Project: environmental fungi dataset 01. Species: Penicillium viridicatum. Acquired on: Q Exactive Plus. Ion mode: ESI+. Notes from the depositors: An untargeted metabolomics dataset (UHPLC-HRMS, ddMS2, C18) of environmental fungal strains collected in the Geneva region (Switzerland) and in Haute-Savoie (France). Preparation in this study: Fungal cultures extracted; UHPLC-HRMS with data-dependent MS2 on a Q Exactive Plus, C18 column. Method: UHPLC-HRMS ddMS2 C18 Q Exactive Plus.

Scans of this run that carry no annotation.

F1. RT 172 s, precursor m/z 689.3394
72.0815	277
91.0547	214
120.0810	265
150.0916	122
198.0919	132
228.1012	136
264.1237	136
297.1600	513
325.1550	263
327.1708	433
337.1532	138
345.1812	196
355.1657	154
605.2979	176
635.3121	169
653.3173	165
671.3287	554
689.3399	999

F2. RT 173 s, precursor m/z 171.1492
55.0552	106
69.0706	43
72.0452	532
83.0862	134
89.0716	555
97.0079	66
126.9556	30
144.9661	42
148.0186	85
171.1494	999

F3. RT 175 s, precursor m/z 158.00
78.9977	155
97.0082	495
106.9924	276
125.0028	999
139.0184	42

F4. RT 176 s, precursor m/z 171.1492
53.9400	25
55.0551	144
69.0706	39
72.0452	559
83.0863	137
89.0716	597
95.0862	28
97.0080	38
126.9559	50
130.0080	34
144.9661	38
148.0186	62
171.1493	999

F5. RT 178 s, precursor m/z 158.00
78.9977	148
97.0082	490
106.9924	283
125.0028	999
139.0182	44

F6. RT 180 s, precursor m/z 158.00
78.9978	152
97.0082	502
106.9924	288
125.0028	999
139.0183	48

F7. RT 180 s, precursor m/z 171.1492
55.0552	85
69.0705	31
72.0452	526
83.0862	169
89.0716	599
97.0082	63
126.9556	37
130.0081	27
144.9664	49
148.0184	64
171.1493	999

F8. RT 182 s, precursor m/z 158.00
78.9978	152
97.0082	487
106.9924	289
125.0028	999
139.0182	50

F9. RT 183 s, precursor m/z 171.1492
53.9398	40
55.0552	130
69.0706	45
72.0452	591
83.0863	152
88.9530	32
89.0716	656
93.0704	33
97.0081	60
126.9557	48
130.0081	37
144.9660	42
148.0186	70
171.1494	999

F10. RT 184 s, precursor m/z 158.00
78.9978	152
97.0082	503
106.9925	291
125.0028	999
139.0183	44

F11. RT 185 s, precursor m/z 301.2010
67.0551	293
71.0863	147
79.0549	284
81.0706	155
91.0548	234
93.0705	999
95.0861	196
99.0810	181
105.0705	190
107.0861	324
111.0809	341
113.0966	193
129.0548	282
135.0806	298
153.0912	515
171.1016	317
247.1692	205
265.1801	307

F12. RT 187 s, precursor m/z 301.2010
67.0551	353
71.0864	157
79.0550	309
81.0707	157
91.0550	227
93.0705	999
95.0861	199
99.0811	196
105.0704	205
107.0861	390
111.0809	401
113.0964	194
129.0548	286
135.0807	341
153.0911	599
171.1016	372
247.1698	234
265.1802	323

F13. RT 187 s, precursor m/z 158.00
78.9977	142
97.0082	492
106.9925	280
125.0028	999
139.0183	43

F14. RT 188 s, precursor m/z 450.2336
55.0551	132
83.0499	263
101.0602	50
111.0445	265
113.0601	78
127.0756	96
129.0550	44
155.0704	750
173.0810	143
217.1073	146
389.1799	83
433.2072	999
450.2340	399

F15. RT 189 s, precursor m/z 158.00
78.9978	151
97.0082	483
106.9925	278
125.0028	999
139.0184	44

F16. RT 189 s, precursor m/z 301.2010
67.0551	343
71.0861	272
79.0553	277
85.1017	173
91.0547	221
93.0705	999
95.0859	224
99.0811	153
105.0706	287
107.0860	420
111.0809	469
113.0964	196
117.0702	140
129.0547	317
135.0805	292
153.0911	533
171.1018	328
265.1800	368

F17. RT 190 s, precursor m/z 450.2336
55.0550	114
83.0499	230
111.0444	240
113.0601	45
127.0753	79
155.0704	746
173.0812	111
217.1071	175
389.1820	133
433.2072	999
450.2347	397

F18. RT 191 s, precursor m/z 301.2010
67.0551	294
71.0863	213
79.0550	282
81.0706	190
91.0549	226
93.0705	999
95.0861	178
99.0812	187
105.0704	252
107.0861	297
111.0810	413
113.0966	216
129.0550	229
135.0806	310
153.0911	549
171.1019	427
247.1696	236
265.1800	392

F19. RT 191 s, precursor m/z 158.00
78.9978	136
97.0082	477
106.9925	278
125.0029	999
139.0183	41

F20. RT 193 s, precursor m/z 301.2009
67.0551	264
71.0863	159
79.0549	264
81.0706	181
91.0548	303
93.0705	999
95.0860	202
99.0811	218
105.0702	234
107.0861	311
111.0809	372
113.0965	225
129.0549	315
135.0807	364
153.0911	566
171.1017	296
247.1692	238
265.1800	321

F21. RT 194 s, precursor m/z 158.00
78.9977	142
97.0082	494
106.9924	263
125.0028	999
139.0184	47

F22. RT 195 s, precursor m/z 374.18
57.0707	99
70.0659	20
84.0581	16
107.9662	18
207.1125	22
219.8895	17
252.2543	18
374.1845	999

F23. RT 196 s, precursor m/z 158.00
78.9978	146
97.0082	480
106.9924	277
125.0028	999
139.0183	41

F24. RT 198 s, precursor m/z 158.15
57.0708	90
78.9977	156
97.0082	507
102.0919	301
106.9924	275
125.0028	999
139.0183	43

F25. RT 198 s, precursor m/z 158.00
57.0708	96
78.9978	149
97.0082	492
102.0919	310
106.9924	284
125.0028	999
139.0182	44

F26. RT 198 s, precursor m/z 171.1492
55.0551	99
69.0706	28
72.0452	542
83.0863	173
89.0716	655
93.0705	35
97.0081	58
126.9556	31
130.0078	27
144.9663	34
148.0186	80
171.1494	999

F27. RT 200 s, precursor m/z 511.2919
55.0551	79
72.0816	901
120.0812	999
166.0863	79
219.1495	428
247.1446	301
265.1550	197
346.2135	141
511.2924	912

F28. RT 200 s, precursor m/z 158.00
57.0708	55
78.9978	155
97.0082	495
102.0919	179
106.9925	289
125.0029	999
139.0183	50

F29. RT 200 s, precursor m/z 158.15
57.0708	48
78.9978	145
97.0082	507
102.0919	171
106.9925	278
125.0029	999
139.0184	46

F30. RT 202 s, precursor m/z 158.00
78.9978	148
97.0082	491
102.0918	74
106.9925	272
125.0029	999
139.0184	45

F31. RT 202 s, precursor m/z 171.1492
55.0552	104
69.0707	39
72.0452	507
83.0863	157
88.9530	33
89.0716	559
97.0081	44
109.1017	27
120.0237	24
126.9556	31
130.0082	35
144.9662	28
148.0185	62
171.1494	999

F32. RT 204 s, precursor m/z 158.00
78.9978	154
97.0082	480
102.0918	55
106.9924	272
125.0028	999
139.0183	46

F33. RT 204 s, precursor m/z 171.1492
53.9400	24
55.0552	114
69.0706	34
72.0452	521
83.0863	155
89.0716	560
97.0082	52
126.9557	31
130.0079	23
144.9660	25
148.0184	71
171.1494	999

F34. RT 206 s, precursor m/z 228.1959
55.0551	240
67.0551	490
69.0707	304
81.0707	552
83.0862	470
93.0704	151
95.0862	999
97.1018	320
109.1017	544
111.0810	132
119.0861	124
133.1015	214
151.1486	134
163.9403	168
175.1484	714
181.9510	184
193.1589	341
228.1970	201

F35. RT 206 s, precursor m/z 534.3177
56.9779	35
61.9927	32
64.9382	32
90.0556	132
157.1767	33
161.0919	437
178.0206	31
297.2178	59
315.1089	32
383.4384	36
462.8364	30
534.3184	999

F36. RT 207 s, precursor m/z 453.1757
55.0551	58
65.0395	26
83.0499	126
111.0447	28
113.0603	44
121.0285	22
127.0757	26
149.0236	454
155.0704	358
193.0497	363
237.0761	112
255.0865	76
281.1026	62
409.1491	77
453.1760	999

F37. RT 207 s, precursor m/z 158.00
78.9978	158
97.0082	475
102.0920	44
106.9925	277
125.0029	999

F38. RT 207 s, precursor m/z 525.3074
72.0816	410
86.0972	697
120.0811	988
219.1496	233
233.1648	193
247.1445	129
261.1599	137
265.1556	81
279.1714	93
360.2295	120
525.3082	999

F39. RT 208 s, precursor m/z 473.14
65.0394	51
66.0645	47
121.0287	74
139.0392	32
149.0236	719
175.0394	38
193.0498	224
341.0649	83
359.0765	88
385.0928	214
429.1188	255
473.1449	999

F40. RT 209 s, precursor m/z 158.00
78.9978	143
97.0082	514
102.0919	40
106.9925	268
125.0028	999
139.0183	48

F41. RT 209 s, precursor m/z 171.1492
55.0552	83
69.0707	49
72.0452	553
83.0862	149
89.0716	600
97.0081	60
120.0239	27
126.9557	35
130.0080	31
144.9661	36
148.0190	74
171.1494	999

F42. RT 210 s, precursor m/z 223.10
55.0552	57
73.0476	66
83.0499	153
91.0582	69
121.0288	52
149.0235	999
177.0548	309
207.0322	86
209.0118	224

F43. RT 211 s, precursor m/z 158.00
78.9978	153
97.0082	515
106.9925	297
125.0028	999
139.0183	50

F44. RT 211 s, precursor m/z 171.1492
55.0551	108
69.0707	56
72.0452	544
83.0863	171
89.0716	569
97.0081	45
120.0237	28
126.9559	37
130.0083	37
144.9662	31
148.0186	83
171.1494	999

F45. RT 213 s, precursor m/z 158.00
78.9978	132
97.0082	474
106.9925	293
125.0029	999
139.0184	45

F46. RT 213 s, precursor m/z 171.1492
53.9399	25
55.0552	100
69.0708	53
72.0452	555
83.0862	151
88.9530	35
89.0716	565
97.0082	61
126.9554	42
130.0083	27
144.9662	31
148.0186	71
171.1494	999

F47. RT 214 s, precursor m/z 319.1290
92.0501	141
93.0579	197
109.0528	103
124.0759	296
138.0550	234
152.0708	888
153.0786	999
301.1193	118
319.1291	196

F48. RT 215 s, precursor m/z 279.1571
57.0708	57
149.0236	615
149.0572	46
153.0887	75
167.0343	37
219.0572	60
279.1570	999

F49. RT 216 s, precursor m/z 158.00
78.9978	152
97.0082	520
106.9925	299
125.0028	999
139.0182	48

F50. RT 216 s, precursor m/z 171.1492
55.0551	94
69.0707	45
72.0452	550
83.0863	130
89.0716	545
97.0081	54
120.0239	24
126.9551	45
130.0078	23
144.9662	31
148.0185	73
171.1494	999

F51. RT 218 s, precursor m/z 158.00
78.9978	147
97.0082	485
106.9924	291
125.0028	999
139.0184	48

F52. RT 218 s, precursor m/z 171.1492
55.0551	102
66.0820	31
69.0705	35
72.0452	555
83.0863	151
89.0716	593
97.0081	71
120.0238	29
126.9558	41
144.9662	32
147.9654	25
148.0186	79
171.1493	999

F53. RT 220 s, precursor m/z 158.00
78.9978	143
97.0082	483
106.9925	284
125.0029	999
139.0184	46

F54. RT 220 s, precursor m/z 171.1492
55.0551	90
69.0705	37
72.0452	527
83.0862	154
89.0716	547
97.0085	47
126.9555	27
130.0078	28
148.0188	77
171.1494	999

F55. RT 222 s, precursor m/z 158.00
78.9978	152
97.0082	524
106.9925	272
125.0029	999
139.0183	46

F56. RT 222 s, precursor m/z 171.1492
55.0552	115
69.0706	37
72.0452	574
83.0863	141
89.0716	541
97.0082	63
126.9557	35
130.0081	38
144.9662	30
148.0184	74
171.1494	999

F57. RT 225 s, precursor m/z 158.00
78.9978	143
97.0082	479
106.9925	290
125.0029	999
139.0184	49

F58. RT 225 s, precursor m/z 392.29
57.0708	133
71.0864	186
72.0897	57
121.0289	54
149.0236	999
150.0269	510
167.0339	174
168.0377	79

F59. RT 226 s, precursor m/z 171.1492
55.0552	98
67.0078	31
69.0707	40
72.0452	578
83.0863	164
89.0717	612
97.0083	61
126.9557	40
130.0083	27
144.9661	29
148.0184	78
171.1494	999

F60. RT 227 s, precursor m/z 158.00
78.9978	131
97.0082	483
106.9925	272
125.0029	999

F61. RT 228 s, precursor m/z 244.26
57.0708	115
62.0609	135
71.0864	74
85.1019	52
233.9005	6
244.2637	999

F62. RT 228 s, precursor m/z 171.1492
55.0551	100
69.0707	71
72.0452	557
83.0863	151
88.9529	25
89.0716	579
93.0706	24
97.0082	63
120.0236	27
126.9556	36
130.0082	41
144.9659	24
148.0188	76
171.1493	999

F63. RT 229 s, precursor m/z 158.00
78.9978	148
97.0083	475
106.9925	285
125.0029	999
139.0186	42

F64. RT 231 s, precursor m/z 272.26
57.0709	54
58.0661	167
65.9284	39
71.0862	26
85.1019	10
104.0713	115
272.2587	999

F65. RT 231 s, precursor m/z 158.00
78.9978	157
97.0082	493
106.9925	294
125.0029	999
139.0185	50

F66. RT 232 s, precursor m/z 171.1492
55.0551	104
69.0708	48
72.0452	537
83.0862	147
89.0716	609
97.0079	63
126.9557	28
130.0081	28
148.0186	77
171.1493	999

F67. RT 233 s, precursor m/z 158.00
78.9978	164
97.0082	499
106.9925	279
125.0029	999
139.0184	40

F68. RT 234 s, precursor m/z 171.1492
55.0551	114
65.9442	51
69.0706	28
72.0452	598
83.0863	165
89.0716	616
97.0081	82
120.0241	28
126.9558	32
130.0084	33
144.9661	27
148.0184	96
171.1494	999

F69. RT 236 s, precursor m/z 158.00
78.9978	156
97.0082	497
106.9925	281
125.0028	999
139.0181	47

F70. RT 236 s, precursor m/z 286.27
57.0708	107
58.0659	49
71.0863	66
86.0607	311
100.0763	81
268.2638	999

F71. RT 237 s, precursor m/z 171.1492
55.0551	114
69.0706	31
72.0452	578
83.0862	142
89.0716	609
97.0080	46
126.9557	27
130.0082	35
144.9664	33
148.0190	75
171.1493	999

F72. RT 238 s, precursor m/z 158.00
78.9978	162
97.0082	500
106.9925	294
125.0029	999
139.0184	41
148.0188	42

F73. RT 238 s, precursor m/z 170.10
55.9353	48
88.9691	30
92.0502	144
93.0579	237
114.9719	16
128.9511	264
128.9715	15
146.9616	220
146.9801	44
170.0966	999

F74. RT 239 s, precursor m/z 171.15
55.0551	100
69.0706	51
72.0452	541
83.0863	145
88.9530	31
89.0716	632
92.0501	34
93.0531	29
93.0581	37
94.0613	48
97.0081	59
126.9557	40
130.0081	29
144.9658	44
148.0187	67
171.1494	999
